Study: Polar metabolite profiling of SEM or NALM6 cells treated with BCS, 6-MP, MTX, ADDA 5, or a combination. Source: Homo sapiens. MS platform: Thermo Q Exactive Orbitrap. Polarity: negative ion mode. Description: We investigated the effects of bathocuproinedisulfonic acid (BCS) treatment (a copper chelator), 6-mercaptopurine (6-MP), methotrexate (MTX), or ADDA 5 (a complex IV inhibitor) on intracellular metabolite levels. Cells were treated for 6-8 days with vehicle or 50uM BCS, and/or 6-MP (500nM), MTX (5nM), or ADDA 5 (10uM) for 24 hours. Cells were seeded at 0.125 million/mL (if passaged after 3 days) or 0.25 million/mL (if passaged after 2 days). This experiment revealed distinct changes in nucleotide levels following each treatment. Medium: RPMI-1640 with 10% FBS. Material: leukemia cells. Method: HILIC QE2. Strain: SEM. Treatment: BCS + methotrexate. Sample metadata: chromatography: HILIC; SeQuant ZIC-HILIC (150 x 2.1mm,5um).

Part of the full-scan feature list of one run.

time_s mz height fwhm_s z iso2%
735 186.005 6.2e5 19 - -
735 142.016 4.2e5 18 - -
735 611.114 3.2e5 21 - -
735 272.041 2.0e5 17 - -
735 98.956 2.0e5 20 - -
735 506.928 2.0e5 17 1 -
735 418.031 1.6e5 24 - -
735 111.021 1.5e5 21 - -
737 362.085 2.3e6 13 1 -
737 442.018 6.0e5 17 - -
737 194.928 5.9e5 15 - -
737 402.996 5.7e5 18 - -
737 505.933 3.5e5 15 - -
737 216.910 3.0e5 23 - -
737 174.042 2.9e5 17 - -
737 392.904 2.7e5 15 1 14
737 304.982 2.6e5 16 - -
737 290.100 1.8e5 15 - -
737 318.095 1.7e5 16 1 -
738 124.018 1.7e6 9 1 -
738 123.010 1.2e6 15 1 -
738 440.050 2.5e5 11 - -
738 463.004 1.6e5 12 - -
740 216.016 1.6e6 17 1 -
740 133.016 1.0e6 46 - -
740 125.026 7.8e5 17 - -
740 305.063 2.9e5 15 - -
740 316.032 1.7e5 17 - -
741 365.037 3.5e5 18 1 -
741 492.933 1.9e5 17 - -
743 290.968 4.1e5 15 1 -
743 318.047 2.3e5 33 - -
743 220.047 1.8e5 20 - -
743 480.031 1.6e5 13 - -
744 244.047 4.2e5 14 1 -
746 199.037 1.5e5 15 - -
747 191.021 1.7e6 23 1 -
747 124.000 1.4e6 6 - -
748 338.989 1.5e6 20 1 3
749 163.026 2.1e6 17 1 -
749 289.068 2.7e5 14 1 -
749 78.959 1.7e5 9 - -
750 604.071 3.3e5 12 - -
750 310.989 2.4e5 14 - -
750 360.069 4.4e5 12 - -
750 361.053 2.2e5 14 1 -
750 100.988 1.5e5 5 - -
752 395.084 1.7e5 39 - -
752 198.061 1.6e5 8 - -
753 477.100 1.1e6 15 1 5
755 359.026 2.3e5 16 - -
755 219.015 2.1e5 18 - -
756 481.978 1.4e6 17 1 5
756 122.993 1.2e6 8 - -
756 110.992 8.9e5 8 - -
756 108.005 7.7e5 8 - -
756 251.470 4.4e5 15 - -
756 344.977 3.6e5 13 1 -
756 503.946 3.0e5 15 1 -
756 201.041 2.2e5 20 - -
756 402.012 1.8e5 20 - -
756 277.057 1.7e5 26 - -
757 421.063 4.1e5 18 - -
758 449.058 3.1e5 14 - -
758 333.047 2.2e5 39 - -
758 369.000 1.9e5 13 - -
758 78.959 1.7e5 12 - -
759 96.960 1.4e6 6 - -
759 247.010 7.0e5 12 - -
759 153.991 4.0e5 10 - -
759 274.057 3.9e5 14 1 -
759 363.038 2.4e5 19 1 -
759 154.049 1.9e5 6 - -
759 431.047 1.6e5 20 - -
759 248.042 1.5e5 12 - -
760 382.063 1.2e6 13 1 4
760 453.089 2.1e5 42 - -
761 380.052 2.1e5 12 - -
761 336.066 1.8e5 22 - -
762 381.049 7.2e5 14 1 -
762 197.915 5.9e5 6 - -
762 273.062 1.6e5 10 - -
764 197.980 1.4e6 10 - -
764 402.046 1.2e6 11 1 -
764 198.061 9.2e5 16 - -
764 326.061 5.0e5 12 1 -
764 360.058 4.3e5 19 - -
764 166.016 4.0e5 12 - -
764 243.063 3.7e5 11 1 -
764 154.048 3.7e5 16 - -
764 197.971 2.9e5 21 - -
764 156.997 2.9e5 19 - -
764 140.037 2.7e5 16 - -
764 146.047 2.3e5 13 - -
764 261.073 2.2e5 9 - -
764 452.105 2.0e5 40 1 -
764 213.079 1.8e5 493 - -
764 400.976 1.7e5 13 - -
764 124.988 1.7e5 15 - -
764 164.019 1.6e5 13 - -
765 151.995 2.3e6 16 1 30
765 96.960 1.2e6 12 - -
765 138.987 7.2e5 19 - -
765 168.985 7.2e5 18 - -
765 107.992 7.1e5 18 - -
765 337.042 5.3e5 16 - -
765 287.052 3.5e5 12 - -
765 139.995 3.1e5 18 - -
765 184.026 2.7e5 15 - -
765 518.090 2.4e5 21 1 -
765 460.901 2.1e5 21 - -
765 130.034 1.8e5 10 - -
765 202.036 1.7e5 12 - -
765 351.057 1.5e5 21 - -
766 458.903 3.1e5 27 - -
767 108.005 2.3e6 12 1 6
767 198.987 1.3e6 16 - -
767 335.063 1.1e6 83 - -
767 135.988 1.0e6 18 - -
767 319.031 8.9e5 16 - -
767 96.970 5.9e5 160 - -
767 125.008 3.2e5 13 - -
767 287.041 3.0e5 17 - -
767 96.004 2.2e5 16 - -
767 291.036 1.8e5 24 - -
767 491.080 1.6e5 18 - -
767 165.068 1.5e5 15 - -
768 136.995 9.0e5 16 - -
768 390.068 6.9e5 13 - -
768 219.969 4.6e5 21 - -
768 330.047 2.4e5 15 1 -
768 335.026 1.8e5 22 - -
768 231.015 1.6e5 6 - -
768 401.048 1.5e5 10 - -
769 461.058 1.5e6 16 - -
770 197.995 2.0e6 13 - -
770 169.993 1.1e6 47 - -
770 154.003 8.0e5 13 - -
770 259.046 4.0e5 13 1 -
770 214.986 3.9e5 20 - -
770 197.972 3.8e5 10 - -
770 154.986 2.9e5 16 - -
770 418.963 2.8e5 13 - -
770 167.990 2.7e5 18 - -
770 352.053 2.2e5 18 - -
770 98.490 1.6e5 12 - -
770 383.047 1.6e5 15 - -
770 249.062 1.6e5 7 - -
770 388.945 1.5e5 20 - -
771 339.057 7.4e5 14 - -
771 226.019 4.3e5 33 1 -
771 267.072 3.9e5 16 1 -
771 117.021 3.5e5 9 - -
771 233.031 2.0e5 9 - -
771 372.058 1.9e5 14 - -
773 115.078 2.3e5 257 - -
773 331.079 1.5e5 12 - -
774 80.965 7.7e5 203 - -
774 462.061 2.8e5 17 - -
774 153.993 2.6e5 8 - -
774 251.041 2.5e5 14 - -
774 422.088 1.9e5 12 - -
774 307.031 1.6e5 18 - -
774 331.031 1.5e5 19 - -
776 349.042 3.5e5 14 - -
776 236.998 2.4e5 34 - -
776 516.966 2.0e5 18 - -
776 215.978 2.0e5 18 - -
777 199.171 1.9e5 442 - -
777 378.049 1.6e5 29 - -
780 375.069 2.7e5 17 1 -
780 304.031 2.2e5 15 1 -
782 260.041 1.8e5 15 1 -
783 427.054 1.7e5 15 1 -
788 138.966 3.0e5 26 - -
788 221.031 2.4e5 15 - -
789 256.956 5.1e5 20 - -
789 337.042 1.4e6 14 1 3
789 87.009 7.3e5 125 - -
791 172.026 6.2e5 47 - -
792 271.473 3.2e5 18 - -
794 543.952 9.2e5 19 - -
794 137.037 1.8e5 403 - -
795 521.984 2.1e6 17 - -
796 312.037 8.1e5 18 - -
796 442.018 1.8e5 24 - -
797 544.954 2.4e5 18 - -
798 579.029 2.8e5 13 - -
798 141.021 8.8e5 20 1 -
798 522.987 2.4e5 18 - -
804 219.015 7.1e5 17 1 -
806 345.058 9.0e5 14 1 -
809 349.042 3.4e5 20 1 -
811 289.020 1.9e5 20 1 -
812 518.091 2.8e5 16 1 -
812 159.031 2.4e5 12 - -
812 231.015 2.0e5 11 - -
812 285.026 1.9e5 12 1 -
812 231.052 1.5e5 15 - -
813 303.036 2.5e5 14 1 -
